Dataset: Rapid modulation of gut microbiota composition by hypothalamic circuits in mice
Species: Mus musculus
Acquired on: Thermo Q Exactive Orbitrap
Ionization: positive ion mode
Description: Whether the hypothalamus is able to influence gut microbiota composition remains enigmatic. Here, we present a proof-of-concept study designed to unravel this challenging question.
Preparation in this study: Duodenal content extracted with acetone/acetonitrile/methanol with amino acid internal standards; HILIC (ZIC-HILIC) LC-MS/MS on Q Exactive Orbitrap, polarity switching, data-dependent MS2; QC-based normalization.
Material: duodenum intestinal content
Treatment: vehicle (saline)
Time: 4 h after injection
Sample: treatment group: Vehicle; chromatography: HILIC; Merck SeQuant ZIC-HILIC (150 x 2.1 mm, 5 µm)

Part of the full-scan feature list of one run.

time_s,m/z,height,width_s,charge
115,214.107,1.5e5,19,-
115,401.239,1.5e5,33,-
115,276.126,1.4e5,13,-
115,200.092,1.4e5,10,-
115,473.296,1.4e5,19,-
115,140.071,1.3e5,19,-
115,364.186,1.0e5,29,-
115,224.076,9.4e4,19,-
115,284.160,8.7e4,19,-
115,272.131,8.2e4,16,-
115,228.123,8.0e4,45,-
115,215.103,6.9e4,13,-
115,301.211,6.7e4,13,-
115,321.145,6.4e4,26,-
118,314.207,1.8e6,13,1
118,116.071,1.1e6,121,1
118,533.325,9.2e5,36,-
118,277.154,6.9e5,10,-
118,259.165,5.7e5,19,-
118,96.044,5.6e5,13,-
118,72.081,4.8e5,128,-
118,83.058,4.6e5,49,-
118,176.074,4.6e5,13,-
118,316.186,4.5e5,16,-
118,255.134,4.1e5,10,-
118,88.076,4.1e5,72,-
118,213.123,4.1e5,23,-
118,429.270,3.0e5,33,1
118,242.150,2.7e5,13,-
118,501.335,2.6e5,13,1
118,292.139,2.6e5,16,-
118,194.104,2.4e5,10,-
118,415.255,2.4e5,26,-
118,476.306,2.3e5,13,-
118,155.081,2.2e5,10,-
118,431.232,1.7e5,13,-
118,516.299,1.4e5,32,-
118,166.123,1.3e5,16,-
118,225.123,1.3e5,16,-
118,498.327,1.2e5,32,-
118,530.299,1.1e5,16,-
118,340.223,1.1e5,32,-
118,497.304,1.0e5,13,-
118,399.223,9.9e4,19,-
118,148.043,9.8e4,23,-
118,200.128,6.7e4,29,-
118,162.112,6.5e4,23,-
121,173.128,6.1e5,13,-
121,417.234,4.3e5,13,-
121,123.085,3.5e5,20,-
121,842.671,9.8e4,16,-
121,148.112,8.8e4,13,-
121,188.074,8.7e4,13,-
121,638.389,6.9e4,13,-
121,131.118,5.4e4,19,-
121,178.123,4.7e4,82,-
124,298.096,1.6e6,10,-
124,497.358,1.2e6,13,1
124,170.081,1.1e6,13,1
124,844.686,8.5e5,16,1
124,480.331,6.2e5,16,1
124,155.118,5.2e5,42,1
124,425.239,3.4e5,13,-
124,185.128,2.9e5,16,-
124,334.143,2.3e5,10,-
124,293.149,2.0e5,13,-
124,123.048,1.7e5,13,-
124,224.128,1.7e5,19,-
124,152.065,1.6e5,33,-
124,263.106,1.5e5,30,-
124,816.655,1.3e5,13,-
124,157.097,1.2e5,23,-
124,262.074,1.2e5,16,-
124,159.076,1.2e5,17,-
124,168.102,9.1e4,29,-
124,832.686,8.7e4,17,-
127,444.245,1.5e6,13,1
127,144.982,1.5e6,17,-
127,164.074,8.7e5,13,-
127,551.285,7.9e5,10,-
127,669.414,6.7e5,13,1
127,461.271,6.6e5,13,-
127,431.249,5.6e5,13,-
127,183.113,5.6e5,13,-
127,83.058,4.4e5,62,-
127,342.202,3.0e5,20,-
127,818.670,2.5e5,17,1
127,466.316,2.1e5,17,-
127,320.160,2.1e5,10,-
127,483.343,1.8e5,17,-
127,261.127,1.8e5,17,-
127,182.118,1.8e5,20,-
127,159.113,1.5e5,13,-
127,472.222,1.3e5,23,-
127,441.271,1.0e5,29,-
127,174.103,9.9e4,13,-
127,133.076,8.5e4,33,-
127,113.071,5.6e4,82,-
127,356.217,3.8e4,23,-
127,521.512,3.5e4,36,-
131,408.293,1.1e6,13,1
131,139.112,6.0e5,13,-
131,884.543,3.9e5,13,1
131,790.639,1.8e5,13,1
131,650.389,1.5e5,20,-
131,427.255,8.9e4,13,-
131,615.316,6.7e4,17,-
131,344.181,5.9e4,20,-
134,130.086,1.7e6,65,-
134,474.238,4.3e5,13,-
134,389.185,4.3e5,13,-
134,176.074,3.1e5,13,-
134,447.260,3.0e5,10,-
134,148.097,2.7e5,13,-
134,526.323,2.3e5,13,-
134,762.608,1.9e5,13,1
134,287.160,9.0e4,30,-
134,411.260,7.6e4,13,-
134,520.333,7.5e4,29,-
134,548.325,7.1e4,23,-
134,106.052,7.1e4,94,-
134,429.234,6.6e4,30,-
134,158.096,5.6e4,95,-
134,473.260,5.4e4,23,-
134,552.375,5.1e4,13,-
134,222.149,4.2e4,33,-
134,145.108,3.4e4,36,-
138,413.275,1.5e6,17,1
138,141.102,1.1e6,13,-
138,286.176,8.2e5,13,-
138,332.181,7.3e5,17,1
138,456.281,4.6e5,13,-
138,226.118,3.8e5,13,-
138,581.365,3.0e5,17,-
138,250.093,2.5e5,26,-
138,329.152,1.9e5,13,-
138,204.087,1.6e5,13,-
138,534.346,1.0e5,17,-
138,211.108,6.3e4,23,-
138,110.060,5.6e4,20,-
138,124.087,4.1e4,56,-
138,86.023,4.0e4,85,-
138,349.208,4.0e4,13,-
141,217.118,7.5e5,13,1
141,261.144,3.0e5,13,-
141,435.190,2.5e5,10,-
141,340.230,2.2e5,13,-
141,145.097,1.5e5,13,-
141,282.119,1.2e5,13,-
141,506.307,9.0e4,13,-
141,277.085,5.9e4,16,-
144,248.114,1.5e6,13,-
144,357.213,1.4e6,13,1
144,258.144,1.0e6,13,-
144,836.543,8.8e5,16,1
144,272.160,7.0e5,23,1
144,175.148,3.2e5,13,-
144,629.332,3.1e5,13,-
144,162.076,2.9e5,13,-
144,484.276,2.1e5,13,-
144,496.312,2.0e5,23,-
144,176.092,1.8e5,20,-
144,228.134,1.7e5,13,-
144,431.232,1.2e5,16,-
144,142.123,1.1e5,29,-
144,259.129,9.3e4,10,-
144,234.079,7.7e4,16,-
144,385.273,6.4e4,20,-
144,214.107,5.3e4,26,-
144,156.138,4.2e4,23,-
144,502.498,3.8e4,69,-
147,180.088,1.8e6,13,-
147,399.260,1.4e6,13,1
147,151.061,1.2e6,20,-
147,486.292,7.9e5,13,1
147,544.313,7.2e5,20,1
147,359.192,6.1e5,13,-
147,161.092,4.1e5,13,-
147,210.149,2.2e5,13,-
147,480.277,2.1e5,26,-
147,376.218,2.0e5,13,-
147,540.338,1.4e5,16,-
147,812.542,1.2e5,16,-
147,383.228,1.0e5,16,-
147,557.361,7.7e4,16,-
147,134.071,7.3e4,16,-
147,457.265,5.5e4,20,-
147,226.107,5.0e4,16,-
147,443.250,4.5e4,52,-
147,128.082,4.2e4,59,-
147,97.076,3.9e4,43,-
147,448.251,3.7e4,13,-
147,377.324,3.6e4,52,-
151,362.203,1.5e6,16,-
151,123.085,7.8e5,10,-
151,304.132,1.9e5,13,-
151,185.092,1.5e5,16,-
151,206.102,1.1e5,26,-
151,232.129,9.1e4,16,-
151,327.166,6.6e4,29,-
151,573.356,5.8e4,20,-
151,198.076,4.6e4,16,-
154,529.294,7.6e5,19,1
154,256.129,4.8e5,16,-
154,147.076,1.9e5,13,-
154,484.313,1.7e5,23,1
154,144.065,1.5e5,59,-
154,461.260,1.0e5,26,-
154,473.239,4.4e4,20,-
157,132.102,1.4e6,16,-
157,403.218,1.2e6,13,1
157,321.111,4.0e5,13,-
157,371.228,3.2e5,26,-
157,788.543,3.1e5,19,1
157,320.160,2.0e5,10,-
157,292.121,1.9e5,10,-
157,790.557,1.7e5,19,1
157,344.218,1.7e5,10,-
157,226.143,1.5e5,16,-
157,420.245,1.5e5,10,-
157,168.065,1.4e5,16,-
157,431.249,1.4e5,16,-
157,146.027,1.3e5,49,-
157,318.165,9.4e4,26,-
157,284.160,8.9e4,16,-
157,770.568,8.4e4,16,-
157,303.155,8.3e4,13,-
157,337.273,7.3e4,29,-
157,512.268,6.9e4,16,-
157,375.169,6.5e4,39,-
157,385.208,6.4e4,13,-
157,148.060,6.1e4,20,-
157,786.528,4.2e4,13,-
160,150.077,5.7e5,16,-
160,189.087,5.4e5,13,-
160,83.058,4.6e5,19,-
160,118.068,4.6e5,16,-
160,171.084,3.9e5,16,-
160,276.101,2.8e5,13,-
160,139.050,1.9e5,13,-
160,340.259,1.8e5,13,-
160,442.265,1.7e5,13,-
160,276.126,1.6e5,13,-
160,173.085,1.5e5,16,-
160,114.055,1.2e5,16,-
160,742.537,1.1e5,16,1
160,512.307,1.1e5,13,-
160,249.090,9.7e4,13,-
160,666.384,6.5e4,16,-
160,263.085,5.8e4,19,-
160,472.276,4.7e4,23,-
164,510.328,1.2e6,23,1
164,513.299,2.7e5,33,1
164,428.250,2.5e5,16,-
164,430.294,2.1e5,10,-
164,448.305,1.8e5,16,-
164,152.054,1.6e5,16,-
164,412.284,1.6e5,10,-
164,162.128,1.4e5,13,-
164,744.553,8.9e4,16,-
164,367.152,8.1e4,10,-
164,494.311,8.0e4,13,-
167,151.061,1.5e6,19,-
167,416.213,8.2e5,13,1
167,331.204,6.5e5,16,1
167,433.240,4.1e5,13,-
167,171.076,2.0e5,16,-
167,746.569,1.7e5,26,1
167,273.144,1.1e5,19,-
167,309.075,9.7e4,16,-
167,346.197,9.3e4,29,-
167,159.076,8.0e4,16,-
167,292.048,7.7e4,13,-
167,350.170,6.3e4,36,-
167,532.294,5.8e4,13,-
167,83.071,4.4e4,19,-
170,84.081,1.3e6,111,-
170,130.159,1.2e6,13,-
170,184.060,6.5e5,16,1
170,245.095,5.5e5,16,1
170,201.123,4.7e5,16,-
170,659.338,4.7e5,10,-
170,189.123,3.9e5,16,-
170,228.086,3.9e5,13,-
170,718.537,2.9e5,19,1
170,308.221,2.5e5,19,1
170,316.186,1.7e5,23,-
170,171.113,1.2e5,16,-
170,181.097,1.2e5,16,-
170,360.176,1.0e5,16,-
170,627.368,9.5e4,13,-
170,518.282,8.8e4,13,-
170,470.261,8.4e4,16,-
170,415.218,6.2e4,13,-
170,369.213,5.6e4,23,-
170,95.063,5.1e4,55,-
170,166.050,4.8e4,16,-
170,335.211,4.7e4,19,-
170,494.257,4.3e4,23,-
170,474.255,4.0e4,36,-
170,203.139,3.7e4,36,-
170,397.243,3.5e4,23,-
173,290.116,1.9e6,13,-
173,132.102,1.5e6,23,-
173,325.212,9.0e5,13,1
173,74.096,8.7e5,124,-
173,229.118,7.8e5,19,1
173,330.202,7.3e5,13,-
173,163.058,6.3e5,10,-
173,67.042,3.2e5,147,-
173,327.100,3.2e5,13,-
173,382.440,2.8e5,13,-
173,212.091,2.4e5,16,-
173,116.053,1.8e5,10,-
173,114.037,1.7e5,13,-
173,175.107,1.6e5,16,-
173,431.232,1.3e5,10,-
173,122.060,1.2e5,19,-
173,228.123,1.1e5,13,-
173,203.085,9.0e4,10,-
173,615.454,8.1e4,13,-
173,412.305,5.5e4,59,-
173,83.069,5.0e4,16,-
173,599.376,4.8e4,19,-
173,92.037,4.6e4,59,-
173,164.107,4.4e4,36,-
173,136.112,4.3e4,69,-
173,285.180,4.1e4,16,-
177,482.294,9.3e5,23,1
177,162.064,3.2e5,16,-
177,675.334,3.1e5,13,1
177,203.102,2.5e5,16,-
177,371.192,2.0e5,16,-
177,163.056,1.9e5,16,-
177,165.062,1.7e5,13,-
177,81.047,1.3e5,39,-
177,122.027,1.0e5,13,-
177,182.985,1.0e5,26,-
177,468.281,8.5e4,13,-
177,272.123,4.6e4,19,-
177,120.102,3.4e4,72,-
180,233.113,1.7e6,13,-
180,215.103,9.0e5,16,1
180,120.065,6.0e5,16,-
180,272.160,5.5e5,16,1
180,210.149,4.7e5,16,-
180,147.076,2.8e5,19,-
180,83.040,2.2e5,39,-
180,243.134,1.7e5,29,-
180,343.197,1.6e5,36,-
180,198.076,1.1e5,29,-
180,108.081,1.1e5,23,-
180,115.063,5.8e4,118,-
180,317.189,4.5e4,19,-
183,118.086,8.5e5,19,-
183,126.055,7.8e5,13,-
183,208.060,7.5e5,13,-
183,286.176,1.5e5,32,-
183,375.129,1.1e5,13,-
183,444.244,6.9e4,16,-
183,222.079,4.7e4,23,-
183,204.123,4.5e4,23,-
183,153.102,3.5e4,29,-
186,137.046,1.4e6,16,1
186,360.362,1.3e6,10,-
186,283.103,7.1e5,16,-
186,318.315,7.0e5,10,-
186,304.266,3.3e5,10,-
186,162.128,2.3e5,13,-
186,91.050,2.3e5,13,-
186,642.327,1.2e5,16,-
186,305.154,6.7e4,19,-
186,111.092,6.3e4,26,-
186,97.076,4.6e4,16,-
186,126.020,4.4e4,23,-
186,112.087,4.1e4,45,-
190,76.074,1.4e6,10,-
190,276.268,1.3e6,10,-
190,134.095,8.2e5,10,-
190,84.057,6.7e5,16,-
190,102.091,6.5e5,127,-
190,212.237,3.7e5,13,-
190,308.221,2.5e5,13,-
190,83.081,2.5e5,29,-
190,264.053,2.4e5,19,-
190,92.002,1.9e5,19,-
190,71.060,5.5e4,26,-
190,195.088,5.3e4,42,-
193,132.102,1.2e6,19,-
193,375.187,4.3e5,16,-
193,496.309,3.1e5,16,-
193,288.155,2.4e5,16,-
193,104.107,2.3e5,209,-
193,143.081,2.2e5,16,-
193,212.139,2.2e5,39,-
193,174.124,2.0e5,16,-
193,157.097,1.7e5,19,-
193,227.102,1.7e5,42,-
193,531.342,9.6e4,29,-
193,100.039,8.8e4,32,-
